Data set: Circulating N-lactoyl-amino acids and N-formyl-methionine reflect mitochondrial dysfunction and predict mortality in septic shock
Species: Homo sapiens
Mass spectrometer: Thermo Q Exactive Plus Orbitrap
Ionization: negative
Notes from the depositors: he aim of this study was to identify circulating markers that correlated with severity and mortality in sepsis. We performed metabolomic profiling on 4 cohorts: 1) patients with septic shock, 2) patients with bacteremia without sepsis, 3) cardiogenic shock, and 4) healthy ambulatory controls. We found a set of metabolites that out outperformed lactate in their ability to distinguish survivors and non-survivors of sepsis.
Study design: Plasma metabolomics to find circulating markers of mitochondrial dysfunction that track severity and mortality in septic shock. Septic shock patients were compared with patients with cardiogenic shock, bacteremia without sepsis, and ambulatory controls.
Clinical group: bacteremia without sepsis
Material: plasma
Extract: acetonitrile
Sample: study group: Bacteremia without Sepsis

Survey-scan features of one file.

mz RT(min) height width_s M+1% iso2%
501.910 8.99 3.6e4 48 - -
658.068 8.99 3.1e4 58 - -
343.978 9.01 1.4e5 48 - -
191.013 9.01 1.3e5 24 - -
485.936 9.01 8.5e4 75 - -
465.990 9.01 6.6e4 58 - -
425.998 9.03 2.5e5 65 16 -
191.011 9.03 1.5e5 43 - -
461.965 9.03 1.1e5 69 - -
583.913 9.03 6.7e4 51 - -
165.019 9.03 6.1e4 363 - -
293.088 9.03 6.0e4 42 - -
86.001 9.03 3.9e4 51 - -
200.986 9.05 2.0e5 130 - -
343.003 9.05 1.4e5 52 - -
567.939 9.05 4.5e4 70 - -
288.950 9.05 2.9e4 131 - -
116.929 9.07 7.0e5 9 - -
190.036 9.07 3.2e5 83 - -
294.993 9.09 1.8e5 52 - -
688.997 9.09 6.9e4 44 - -
710.979 9.09 6.7e4 48 - -
477.939 9.09 3.2e4 63 - -
479.928 9.09 3.0e4 63 - -
504.012 9.11 3.3e4 56 - -
92.035 9.14 7.3e5 25 - -
346.000 9.14 3.8e5 53 - -
344.017 9.16 1.4e5 57 - -
344.013 9.16 1.0e5 29 - -
344.023 9.16 5.8e4 58 - -
372.970 9.16 5.5e4 46 - -
561.931 9.16 4.9e4 57 - -
88.988 9.18 4.1e5 100 - -
273.891 9.22 7.7e4 74 - -
343.967 9.22 4.7e4 51 - -
313.004 9.22 3.3e4 75 - -
116.929 9.24 7.3e5 8 - -
543.968 9.35 4.8e4 80 - -
191.108 9.35 3.6e4 6 - -
191.039 9.35 3.1e4 47 - -
191.011 9.43 1.1e5 55 - -
118.999 9.43 3.2e4 99 - -
191.013 9.52 8.7e4 44 - -
190.932 9.52 3.4e4 5 - -
96.960 9.82 1.9e5 162 - -
298.932 10.05 1.2e5 249 - -
286.974 10.05 5.2e4 187 - -
278.987 10.05 2.9e4 210 - -
340.923 10.08 3.0e4 128 - -
302.948 10.21 3.5e4 183 - -
260.976 10.25 2.5e5 265 - -
198.984 10.25 4.3e4 260 - -
98.949 10.29 4.2e4 190 - -
380.935 10.49 6.3e4 244 - -
172.950 10.51 3.2e4 55 - -
278.000 10.53 3.6e4 108 - -
223.020 10.55 1.8e5 377 - -
258.921 10.58 4.4e4 212 - -
282.958 10.60 1.9e5 249 - -
344.959 10.60 4.0e4 135 - -
263.013 10.64 1.1e5 239 - -
364.961 10.64 8.6e4 246 - -
328.984 10.64 6.9e4 219 - -
360.935 10.64 4.2e4 194 - -
345.015 10.77 5.1e4 212 - -
247.990 10.79 4.9e4 94 - -
122.025 10.88 5.2e4 33 - -
314.905 11.01 4.1e4 256 - -
387.026 11.14 3.0e4 216 - -
122.025 11.16 5.3e4 13 - -
320.914 11.19 3.6e4 65 - -
178.973 11.21 6.2e5 283 - -
194.946 11.21 1.1e5 328 - -
305.023 11.21 8.8e4 311 - -
256.950 11.21 7.2e4 239 - -
278.932 11.21 5.8e4 256 - -
191.012 11.21 5.3e4 25 - -
446.964 11.21 3.4e4 158 - -
91.030 11.25 1.6e5 18 - -
122.025 11.27 4.6e4 5 - -
78.959 11.32 5.0e5 14 - -
276.895 11.34 4.0e4 221 - -
174.947 11.36 5.7e5 179 - -
294.906 11.36 2.9e4 249 - -
191.011 11.40 6.1e4 20 - -
172.950 11.40 3.3e4 38 - -
122.025 11.42 5.3e4 17 - -
191.012 11.51 4.9e4 16 - -
254.913 11.56 4.4e4 205 - -
104.044 11.56 3.0e4 459 - -
78.959 11.58 4.9e5 18 - -
216.928 11.62 1.4e5 285 - -
174.947 11.64 5.6e5 38 - -
246.950 11.66 6.9e4 219 - -
191.011 11.69 5.5e4 26 - -
91.030 11.73 1.5e5 37 - -
336.888 11.80 4.0e4 93 - -
252.924 11.82 2.0e5 235 - -
175.946 11.84 3.5e4 252 - -
191.012 11.93 5.4e4 26 - -
